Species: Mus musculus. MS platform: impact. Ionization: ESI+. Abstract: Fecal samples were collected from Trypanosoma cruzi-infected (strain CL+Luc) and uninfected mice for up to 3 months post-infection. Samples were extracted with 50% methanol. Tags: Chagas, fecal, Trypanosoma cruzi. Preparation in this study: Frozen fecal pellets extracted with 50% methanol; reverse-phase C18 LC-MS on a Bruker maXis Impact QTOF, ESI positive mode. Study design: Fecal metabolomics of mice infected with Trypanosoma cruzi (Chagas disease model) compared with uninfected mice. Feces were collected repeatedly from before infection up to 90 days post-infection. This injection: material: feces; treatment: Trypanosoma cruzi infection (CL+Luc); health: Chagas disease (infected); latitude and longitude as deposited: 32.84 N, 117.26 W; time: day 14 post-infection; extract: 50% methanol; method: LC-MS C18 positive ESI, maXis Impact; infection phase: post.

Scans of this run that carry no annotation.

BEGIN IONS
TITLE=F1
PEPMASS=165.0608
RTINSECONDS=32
77.043 29
84.964 16
91.059 25
95.053 100
103.060 16
104.053 10
105.049 54
118.041 10
119.054 36
123.048 28
133.056 20
149.050 12
159.035 12
160.044 10
END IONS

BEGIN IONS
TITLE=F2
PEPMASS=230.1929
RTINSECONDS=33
70.070 9
86.102 10
100.080 100
101.084 11
110.076 9
114.061 6
114.095 10
116.072 5
130.089 11
132.109 6
142.090 25
149.033 6
172.097 6
184.010 5
END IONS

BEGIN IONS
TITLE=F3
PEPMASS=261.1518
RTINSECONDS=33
84.049 31
84.085 85
86.101 100
102.059 9
130.054 60
130.091 12
132.106 58
147.019 11
147.080 13
195.118 15
213.127 14
215.144 20
254.059 22
261.149 10
END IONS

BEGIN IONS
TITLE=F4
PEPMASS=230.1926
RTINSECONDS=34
70.072 9
84.050 6
84.086 34
86.102 10
100.081 100
110.073 7
114.094 14
130.091 10
133.040 6
142.092 41
184.111 7
186.086 6
196.062 7
212.180 6
END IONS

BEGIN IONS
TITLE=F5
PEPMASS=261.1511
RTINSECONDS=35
84.048 29
84.085 92
86.101 100
129.105 15
130.054 36
130.089 12
132.105 27
147.018 16
166.076 16
195.117 21
213.125 14
236.044 15
246.089 18
254.056 32
END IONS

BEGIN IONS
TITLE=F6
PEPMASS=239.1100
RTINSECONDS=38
84.049 12
84.086 16
86.101 11
91.059 20
119.055 14
123.048 27
129.107 11
130.091 15
136.080 100
146.064 13
147.048 14
150.058 31
162.058 20
165.058 16
END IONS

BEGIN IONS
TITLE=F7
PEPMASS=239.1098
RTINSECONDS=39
84.085 21
91.059 8
119.053 40
123.048 29
130.088 16
136.080 100
137.082 9
146.065 25
147.050 14
150.059 33
162.057 23
163.089 9
165.059 36
179.060 11
END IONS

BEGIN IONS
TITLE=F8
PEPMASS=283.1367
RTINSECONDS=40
70.071 5
74.063 6
84.085 11
110.074 6
120.084 35
123.095 15
135.035 13
136.079 29
150.059 6
152.061 100
153.044 15
153.063 7
165.057 14
177.059 6
END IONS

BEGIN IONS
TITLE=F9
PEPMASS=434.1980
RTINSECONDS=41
127.091 44
129.106 27
147.116 37
159.062 26
169.101 100
201.071 65
240.174 31
257.200 36
272.143 36
306.132 39
323.159 27
392.179 46
416.183 42
432.237 23
END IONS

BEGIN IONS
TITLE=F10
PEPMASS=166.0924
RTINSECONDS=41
77.044 3
79.059 5
91.058 7
93.074 6
95.054 4
103.058 71
104.061 5
105.049 11
107.053 3
119.077 2
120.085 100
121.088 6
END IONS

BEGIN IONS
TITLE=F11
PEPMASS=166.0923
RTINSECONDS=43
77.044 4
79.059 5
91.058 8
93.074 7
95.054 5
103.058 77
104.062 5
105.049 13
107.053 2
118.069 2
119.076 2
120.085 100
121.088 6
END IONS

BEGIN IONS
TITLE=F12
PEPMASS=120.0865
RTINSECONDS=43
77.044 26
91.059 47
95.053 32
102.049 11
103.059 100
104.060 10
105.049 82
106.053 4
118.066 10
120.085 18
END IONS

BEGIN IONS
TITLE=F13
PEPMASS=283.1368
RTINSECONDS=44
74.066 15
120.085 72
123.046 12
123.096 11
130.090 15
136.079 58
142.087 10
147.046 9
150.082 10
152.061 100
153.043 10
162.059 12
165.058 29
182.083 14
END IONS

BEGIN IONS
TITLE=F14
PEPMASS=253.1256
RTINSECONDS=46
84.049 10
84.086 33
86.101 12
110.076 17
119.054 11
120.084 27
123.049 27
136.080 78
137.049 100
147.116 13
149.076 10
162.062 10
163.054 11
165.057 33
END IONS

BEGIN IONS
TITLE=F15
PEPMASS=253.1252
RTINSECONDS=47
84.085 14
86.101 13
110.075 10
119.052 12
120.086 27
123.047 25
130.090 10
136.079 63
137.050 100
147.046 11
149.075 11
161.075 16
163.053 9
165.058 24
END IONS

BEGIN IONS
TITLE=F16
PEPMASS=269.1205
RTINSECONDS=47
84.085 9
110.074 9
120.085 40
123.048 9
130.091 6
135.034 10
136.080 11
137.051 5
150.058 4
152.061 100
153.047 9
153.061 8
165.058 4
198.014 4
END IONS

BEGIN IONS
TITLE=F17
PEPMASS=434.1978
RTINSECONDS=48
120.085 14
127.091 42
159.063 19
169.100 100
170.104 14
201.073 61
240.173 14
257.197 16
272.146 21
289.172 18
306.134 20
323.158 32
392.180 35
416.181 17
END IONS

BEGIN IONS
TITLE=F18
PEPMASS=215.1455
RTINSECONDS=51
70.071 42
72.086 69
84.085 7
116.075 100
130.089 5
END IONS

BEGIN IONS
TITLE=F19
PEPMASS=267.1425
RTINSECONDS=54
84.048 7
84.087 6
103.058 10
110.074 8
120.049 5
120.084 100
121.086 7
123.048 11
130.091 6
136.080 10
152.058 8
166.089 15
175.124 5
221.170 7
END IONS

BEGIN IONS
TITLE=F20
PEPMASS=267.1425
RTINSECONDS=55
70.070 8
84.049 6
84.086 7
86.101 9
95.054 7
103.058 13
107.054 5
110.075 12
120.084 100
121.088 9
123.048 13
130.090 12
136.080 10
152.074 10
END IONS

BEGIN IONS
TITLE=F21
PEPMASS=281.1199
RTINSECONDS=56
70.070 7
84.088 8
103.059 9
110.075 7
120.085 100
121.087 9
130.090 6
136.079 9
146.064 10
151.126 15
158.067 6
165.060 6
219.190 6
235.183 21
END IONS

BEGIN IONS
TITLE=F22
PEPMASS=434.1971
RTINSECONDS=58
127.090 16
159.062 9
169.101 46
201.072 35
235.059 8
257.201 8
272.145 9
289.172 9
306.133 10
323.159 15
374.170 7
392.179 18
416.180 8
434.191 100
END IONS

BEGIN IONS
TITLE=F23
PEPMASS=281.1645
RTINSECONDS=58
70.071 14
72.085 14
84.084 20
110.075 14
120.085 100
129.107 14
130.091 22
136.080 28
146.065 22
147.117 14
151.129 24
165.057 18
235.184 72
236.186 18
END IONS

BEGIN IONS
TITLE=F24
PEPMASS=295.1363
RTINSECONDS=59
84.085 18
86.101 13
103.058 6
107.052 5
110.074 6
114.069 8
120.085 100
121.088 8
129.105 7
130.051 6
130.090 8
166.074 6
178.055 5
206.117 8
END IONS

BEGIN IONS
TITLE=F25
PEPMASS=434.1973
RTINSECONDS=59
127.090 37
159.062 21
169.101 100
183.116 16
201.072 75
240.172 21
257.200 21
272.145 23
289.169 17
306.132 22
323.159 50
374.171 18
392.179 38
416.180 23
END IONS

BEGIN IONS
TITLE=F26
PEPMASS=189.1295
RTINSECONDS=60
84.085 11
86.101 100
87.104 6
118.071 5
132.106 16
END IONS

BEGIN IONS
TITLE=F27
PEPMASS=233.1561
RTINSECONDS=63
74.066 92
84.051 5
84.085 9
86.101 100
110.073 6
126.133 6
130.067 5
130.090 7
132.106 42
142.128 7
169.139 6
173.082 6
187.148 19
233.153 6
END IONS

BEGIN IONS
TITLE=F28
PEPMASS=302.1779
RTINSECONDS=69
70.071 10
86.101 26
108.072 13
110.076 12
185.088 27
186.094 100
187.095 12
187.147 10
188.074 18
204.034 9
215.142 11
221.062 53
222.068 9
223.060 17
END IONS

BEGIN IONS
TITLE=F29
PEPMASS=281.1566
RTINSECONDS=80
72.086 53
84.086 6
91.059 14
116.075 8
118.069 5
119.053 17
123.047 15
134.062 5
136.080 100
137.082 9
146.064 5
147.047 10
165.058 26
182.085 12
END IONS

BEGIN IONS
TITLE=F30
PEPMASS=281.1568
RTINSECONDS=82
70.069 4
72.086 50
91.058 15
116.075 14
119.052 18
123.049 17
129.105 5
134.063 9
136.079 100
137.083 10
147.047 10
165.058 33
182.085 14
281.154 6
END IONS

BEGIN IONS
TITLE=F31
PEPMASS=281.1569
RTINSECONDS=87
72.086 9
91.058 13
107.052 10
116.073 18
119.053 17
123.045 5
133.070 7
134.063 13
136.080 100
165.059 8
176.072 9
182.084 5
235.146 13
281.153 22
END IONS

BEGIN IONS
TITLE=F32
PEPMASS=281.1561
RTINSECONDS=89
84.087 10
86.102 5
91.059 15
110.075 7
116.076 12
118.068 7
119.054 25
123.079 7
134.063 17
136.079 100
137.082 7
162.059 7
176.074 5
235.146 15
END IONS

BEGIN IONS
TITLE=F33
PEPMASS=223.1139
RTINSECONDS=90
84.084 4
86.102 4
103.057 11
120.085 100
121.069 3
121.088 5
129.105 4
134.064 13
137.067 5
149.063 4
154.946 4
155.014 3
166.090 3
END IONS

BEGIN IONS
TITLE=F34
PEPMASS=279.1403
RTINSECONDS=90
70.070 12
84.085 5
86.099 4
91.058 13
110.076 6
116.075 22
118.089 6
119.054 17
123.082 9
134.061 7
136.080 100
137.081 6
148.080 5
235.147 6
END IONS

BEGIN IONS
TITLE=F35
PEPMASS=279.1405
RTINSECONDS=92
70.071 6
84.086 12
91.060 15
100.079 9
102.095 5
116.075 30
118.091 14
119.053 33
123.083 10
129.108 5
136.079 100
137.083 5
147.119 6
156.082 5
END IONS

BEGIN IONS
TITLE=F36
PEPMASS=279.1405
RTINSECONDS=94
70.071 4
84.086 11
91.060 21
100.080 23
110.075 7
116.075 27
118.089 15
119.053 12
120.084 4
123.083 6
136.080 100
137.082 5
159.098 4
249.031 5
END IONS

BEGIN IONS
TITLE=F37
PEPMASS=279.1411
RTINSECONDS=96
70.070 10
91.058 16
100.080 15
110.077 4
116.074 25
118.070 3
118.090 14
119.053 20
123.085 8
136.079 100
137.083 8
177.109 3
249.032 5
END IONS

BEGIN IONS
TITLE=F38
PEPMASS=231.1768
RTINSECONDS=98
69.075 6
70.071 14
72.086 19
84.086 11
86.102 100
116.076 7
120.085 7
137.064 5
END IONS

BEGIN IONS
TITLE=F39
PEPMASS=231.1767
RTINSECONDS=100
69.075 16
70.071 14
72.086 49
86.101 100
116.073 5
132.106 5
END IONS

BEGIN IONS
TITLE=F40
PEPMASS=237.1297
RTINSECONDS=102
84.085 11
86.101 8
93.076 4
103.060 5
110.077 5
120.085 100
121.087 7
130.090 8
146.104 4
147.117 6
148.116 4
166.091 14
188.038 4
192.072 4
END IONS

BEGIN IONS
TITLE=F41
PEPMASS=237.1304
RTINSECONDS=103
70.070 5
84.085 20
86.102 11
103.059 10
107.051 5
110.074 6
120.085 100
130.087 6
132.048 5
164.074 4
166.067 5
166.090 9
192.068 5
END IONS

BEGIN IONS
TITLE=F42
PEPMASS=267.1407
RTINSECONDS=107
74.064 15
84.050 5
103.058 5
105.075 5
107.054 7
110.073 9
120.085 100
131.052 5
146.065 9
149.066 5
158.101 8
166.091 24
211.032 8
END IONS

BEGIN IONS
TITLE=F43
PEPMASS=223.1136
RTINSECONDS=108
80.052 7
84.085 6
103.056 5
107.065 15
108.071 62
120.085 100
130.071 5
130.091 6
146.067 6
166.088 8
185.083 46
186.093 51
187.097 7
221.062 9
END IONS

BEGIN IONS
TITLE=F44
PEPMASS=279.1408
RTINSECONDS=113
70.071 12
84.085 2
91.059 19
100.081 3
114.061 3
116.074 27
118.089 3
119.054 15
120.085 7
121.072 2
136.079 100
137.081 8
147.046 3
177.106 2
END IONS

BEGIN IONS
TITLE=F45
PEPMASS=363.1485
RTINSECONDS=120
86.041 15
110.075 11
136.080 7
144.083 6
150.060 7
209.104 6
232.112 9
233.098 6
260.106 26
261.113 5
278.118 27
279.117 5
304.096 100
305.092 7
END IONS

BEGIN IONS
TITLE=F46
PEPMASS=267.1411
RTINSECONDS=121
74.065 20
103.058 6
120.085 100
121.087 4
129.107 2
131.053 5
136.077 3
137.061 3
143.077 3
146.063 2
158.097 5
166.090 20
167.092 3
176.107 3
END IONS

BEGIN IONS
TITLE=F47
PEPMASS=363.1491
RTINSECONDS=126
84.082 4
86.040 15
150.058 4
205.100 6
231.079 5
232.111 11
233.092 5
260.107 34
261.110 5
276.099 6
278.117 38
279.120 4
304.095 100
305.098 13
END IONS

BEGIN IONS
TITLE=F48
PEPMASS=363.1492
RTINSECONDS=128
86.040 14
144.082 6
150.057 5
167.111 4
176.076 4
219.080 4
232.113 6
260.105 37
261.110 7
276.100 4
278.116 37
279.121 6
304.095 100
305.098 15
END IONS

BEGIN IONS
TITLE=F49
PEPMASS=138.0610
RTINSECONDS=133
78.039 36
79.047 26
80.053 10
96.048 18
108.047 13
116.970 4
124.043 6
138.058 100
END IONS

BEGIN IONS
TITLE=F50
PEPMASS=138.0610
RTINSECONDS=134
78.039 43
79.046 24
80.054 8
80.950 5
96.049 29
108.048 13
124.042 11
138.058 100
END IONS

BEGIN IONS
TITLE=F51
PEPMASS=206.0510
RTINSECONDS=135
104.054 8
105.039 4
132.048 85
133.051 4
144.048 3
146.066 6
148.044 8
160.041 22
161.047 3
162.059 8
178.052 100
179.057 3
206.050 5
END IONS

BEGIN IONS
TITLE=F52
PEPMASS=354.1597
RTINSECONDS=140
110.075 11
118.036 10
120.085 13
121.032 8
122.065 8
130.036 14
136.078 7
147.063 100
151.042 7
162.059 19
164.073 7
224.089 19
249.103 7
336.142 10
END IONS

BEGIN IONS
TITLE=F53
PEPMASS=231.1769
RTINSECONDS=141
69.076 5
70.070 23
71.072 2
72.086 100
73.088 5
84.085 4
86.102 68
87.103 4
116.075 78
117.079 6
120.083 2
132.105 7
END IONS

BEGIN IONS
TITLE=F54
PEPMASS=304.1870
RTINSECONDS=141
74.066 13
84.085 13
85.033 42
86.102 30
97.069 25
100.080 100
110.074 30
115.081 21
125.064 70
132.106 17
143.075 27
145.100 44
146.085 27
227.096 15
END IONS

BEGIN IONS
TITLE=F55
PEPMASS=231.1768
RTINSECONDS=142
69.075 3
70.070 30
72.086 100
73.089 4
84.085 2
86.101 72
87.104 4
110.076 3
116.074 92
117.078 4
132.106 11
185.076 4
END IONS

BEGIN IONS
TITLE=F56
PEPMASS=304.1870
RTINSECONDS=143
74.065 15
84.086 13
85.032 37
86.102 18
100.080 100
101.076 16
110.075 16
125.064 95
132.106 28
143.074 33
144.105 13
145.100 54
146.085 38
227.096 21
END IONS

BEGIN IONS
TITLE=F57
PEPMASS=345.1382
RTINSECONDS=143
132.048 53
134.066 17
136.080 39
151.064 17
194.072 16
232.111 20
242.094 23
257.106 21
259.122 59
277.131 14
284.117 69
285.099 17
302.128 100
327.122 81
END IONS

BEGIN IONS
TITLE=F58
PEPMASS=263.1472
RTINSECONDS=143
70.071 8
72.086 5
122.041 5
130.070 7
132.084 8
137.063 100
142.069 9
144.085 11
151.079 3
159.095 19
170.064 29
179.074 5
188.073 7
250.148 9
END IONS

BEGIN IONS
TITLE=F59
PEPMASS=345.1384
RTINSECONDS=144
132.048 28
136.080 26
151.064 14
194.071 11
231.100 11
232.112 12
242.096 15
259.121 26
284.116 45
285.101 10
302.127 43
303.132 10
327.123 47
345.134 100
END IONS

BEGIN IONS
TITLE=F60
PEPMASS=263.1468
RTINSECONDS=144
70.071 8
72.086 7
86.102 7
120.085 5
122.042 6
132.084 6
137.063 100
142.070 6
144.085 8
159.095 13
170.064 23
179.075 5
188.072 5
250.147 10
END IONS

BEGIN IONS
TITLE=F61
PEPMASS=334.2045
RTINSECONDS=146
84.048 18
86.102 22
102.059 14
110.075 12
130.090 100
132.106 25
136.080 12
155.084 14
157.100 15
173.096 12
175.113 32
187.146 12
203.104 11
233.152 21
END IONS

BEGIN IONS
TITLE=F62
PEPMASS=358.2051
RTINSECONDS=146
70.071 36
84.049 8
84.086 7
86.101 14
110.074 19
129.109 7
130.089 9
153.073 7
180.110 8
181.100 11
227.145 8
245.116 100
246.115 11
358.200 8
END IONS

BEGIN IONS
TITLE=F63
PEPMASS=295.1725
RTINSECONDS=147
69.076 7
70.070 7
84.085 10
86.101 100
87.105 8
119.052 9
120.083 6
123.048 17
130.090 7
136.079 45
137.064 28
147.117 8
165.058 19
182.084 9
END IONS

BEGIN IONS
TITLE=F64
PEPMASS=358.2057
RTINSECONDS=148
70.070 19
86.102 24
102.057 9
110.076 10
122.065 15
129.108 8
130.089 8
140.073 10
150.058 9
155.090 9
203.108 13
245.115 100
310.176 10
339.205 9
END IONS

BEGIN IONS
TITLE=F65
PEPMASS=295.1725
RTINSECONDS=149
84.086 8
86.101 100
87.105 6
119.052 4
120.083 6
123.048 8
130.091 9
132.083 5
136.078 26
137.063 6
147.048 5
147.117 7
165.058 21
182.086 9
END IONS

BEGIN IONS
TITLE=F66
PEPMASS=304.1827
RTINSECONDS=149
85.033 65
86.101 10
97.069 24
110.073 7
115.079 24
125.064 100
137.111 14
143.075 47
144.106 17
227.095 24
245.106 14
258.115 7
264.212 12
304.179 42
END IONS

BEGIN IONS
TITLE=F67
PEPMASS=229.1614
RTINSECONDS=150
70.070 36
72.086 13
86.101 50
87.105 3
116.075 100
117.078 4
123.048 5
149.063 6
163.080 3
END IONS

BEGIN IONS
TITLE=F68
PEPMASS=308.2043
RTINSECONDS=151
84.086 5
86.101 4
137.111 100
138.114 9
205.174 5
220.184 11
221.168 37
222.170 5
222.199 6
246.202 4
262.194 15
264.210 68
265.212 9
266.189 38
END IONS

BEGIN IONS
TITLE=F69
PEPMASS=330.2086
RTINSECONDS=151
70.071 32
84.087 14
86.101 27
110.075 41
116.075 13
129.106 13
130.089 16
201.126 10
217.121 100
218.123 15
244.168 10
282.184 41
283.190 9
328.189 16
END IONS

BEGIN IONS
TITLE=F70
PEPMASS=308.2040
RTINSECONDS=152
70.071 5
84.085 6
86.101 8
110.076 10
130.089 4
137.111 71
138.114 8
220.183 6
221.169 30
262.194 11
264.209 52
265.213 8
266.190 28
308.200 100
END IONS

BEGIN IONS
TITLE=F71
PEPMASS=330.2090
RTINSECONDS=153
70.071 34
83.065 8
86.102 32
110.075 39
116.076 14
129.105 9
156.082 14
199.110 8
201.128 10
217.122 100
218.125 11
282.183 41
283.180 12
328.189 17
END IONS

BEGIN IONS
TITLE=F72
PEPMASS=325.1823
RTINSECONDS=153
84.085 15
86.101 29
110.075 47
116.073 16
129.106 15
130.091 21
134.065 25
136.082 13
137.064 33
144.084 100
156.084 16
162.059 38
213.126 29
282.183 35
END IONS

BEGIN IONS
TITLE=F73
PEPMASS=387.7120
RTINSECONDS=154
70.071 29
84.086 28
86.101 47
88.044 20
102.060 19
129.106 26
130.090 31
143.049 26
147.116 38
159.081 30
201.127 28
226.157 24
244.168 100
331.202 29
END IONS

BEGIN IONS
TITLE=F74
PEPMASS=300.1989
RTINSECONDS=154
70.070 34
84.085 12
86.102 16
110.075 26
129.107 8
130.091 10
136.066 100
137.064 19
141.105 16
147.115 12
169.102 9
225.024 9
229.158 56
230.163 8
END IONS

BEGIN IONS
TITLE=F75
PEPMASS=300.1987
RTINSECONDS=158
70.070 31
84.086 12
86.101 15
110.075 21
116.076 11
136.064 16
137.063 13
141.107 27
147.118 12
159.121 9
162.058 14
187.114 10
226.049 19
229.157 100
END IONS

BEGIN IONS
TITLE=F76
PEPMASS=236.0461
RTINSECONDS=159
116.053 10
133.057 15
134.063 18
144.048 17
148.043 10
161.050 27
162.059 100
163.062 14
176.074 8
178.052 15
192.036 9
210.044 9
220.036 10
228.061 8
END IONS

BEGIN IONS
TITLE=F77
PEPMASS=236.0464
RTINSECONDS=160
116.052 10
133.055 10
134.065 17
144.048 15
148.043 7
161.052 14
162.058 100
163.060 9
202.023 6
208.010 9
208.064 10
210.046 9
217.998 6
228.059 8
END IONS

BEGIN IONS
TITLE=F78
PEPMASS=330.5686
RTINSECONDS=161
162.059 100
163.061 10
190.054 6
202.021 7
208.063 5
210.047 6
220.031 8
228.057 6
238.042 14
246.009 6
254.036 7
256.052 12
264.020 19
282.031 38
END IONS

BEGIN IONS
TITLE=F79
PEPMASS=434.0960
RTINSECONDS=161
162.059 57
163.063 5
190.054 10
208.063 19
209.066 3
230.045 100
231.048 4
238.042 3
246.011 4
256.051 4
264.021 11
282.031 27
283.035 4
300.042 5
END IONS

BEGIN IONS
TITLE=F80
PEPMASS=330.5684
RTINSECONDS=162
162.058 100
163.062 10
202.021 7
210.046 6
220.032 9
228.058 6
229.157 10
238.042 14
246.010 7
254.035 6
256.052 13
264.020 17
282.031 35
300.042 5
END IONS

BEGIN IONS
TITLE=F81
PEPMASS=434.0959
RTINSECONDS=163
162.058 50
163.061 6
190.053 12
208.063 17
230.045 100
231.048 4
238.042 2
246.010 4
256.052 3
264.021 10
282.032 24
283.033 3
300.041 5
END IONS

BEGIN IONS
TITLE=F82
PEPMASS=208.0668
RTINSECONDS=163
92.054 3
116.053 15
134.064 18
144.048 29
148.043 9
162.058 100
163.062 6
END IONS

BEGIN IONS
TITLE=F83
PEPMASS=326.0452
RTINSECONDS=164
162.059 18
232.031 23
233.039 100
234.041 14
246.047 61
260.026 37
261.034 75
262.040 14
264.002 24
265.011 20
279.026 17
279.998 91
295.022 39
308.029 53
END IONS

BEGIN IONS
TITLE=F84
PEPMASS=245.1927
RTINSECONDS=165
69.075 11
84.086 9
85.033 7
86.101 100
120.084 8
134.063 12
144.049 12
162.059 88
192.037 9
210.047 18
220.031 12
228.059 9
236.027 9
238.042 16
END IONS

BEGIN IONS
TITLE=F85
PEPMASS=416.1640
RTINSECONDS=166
70.070 2
86.100 2
110.066 2
116.076 2
127.042 3
162.058 100
163.062 9
190.053 19
191.055 2
208.063 32
209.067 5
END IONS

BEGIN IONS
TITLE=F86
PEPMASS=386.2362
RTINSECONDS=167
86.100 4
95.065 8
110.075 58
112.090 6
136.080 5
156.081 34
162.058 4
171.152 5
173.133 4
229.158 4
340.226 38
341.227 12
384.210 6
386.231 100
END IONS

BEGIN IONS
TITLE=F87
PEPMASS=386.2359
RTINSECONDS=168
70.071 4
84.085 4
86.101 7
95.065 9
110.075 66
111.079 4
112.093 4
129.107 4
156.081 33
338.211 5
340.226 45
341.228 8
342.239 7
386.231 100
END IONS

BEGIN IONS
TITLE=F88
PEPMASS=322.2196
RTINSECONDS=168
86.102 8
110.075 8
120.084 5
129.106 5
147.118 6
151.127 51
162.060 6
235.183 22
276.208 8
278.226 53
279.230 9
280.170 9
280.205 28
322.215 100
END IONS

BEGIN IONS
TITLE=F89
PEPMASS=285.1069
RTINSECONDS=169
84.086 14
86.101 20
110.075 23
116.076 10
134.100 27
147.117 12
156.075 22
159.096 37
171.095 32
186.107 27
214.101 100
215.104 15
242.095 18
260.107 24
END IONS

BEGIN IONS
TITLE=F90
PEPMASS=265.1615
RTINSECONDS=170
70.071 5
72.086 31
84.086 5
103.058 10
116.075 11
117.038 10
120.085 100
121.089 11
145.032 39
149.063 9
166.088 10
177.059 32
221.059 6
247.073 5
END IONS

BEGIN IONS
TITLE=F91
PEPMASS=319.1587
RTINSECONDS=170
132.048 6
150.059 7
151.126 18
187.089 5
231.079 28
233.143 10
235.184 10
259.122 34
277.132 100
278.136 15
278.225 22
280.205 8
284.117 15
302.128 32
END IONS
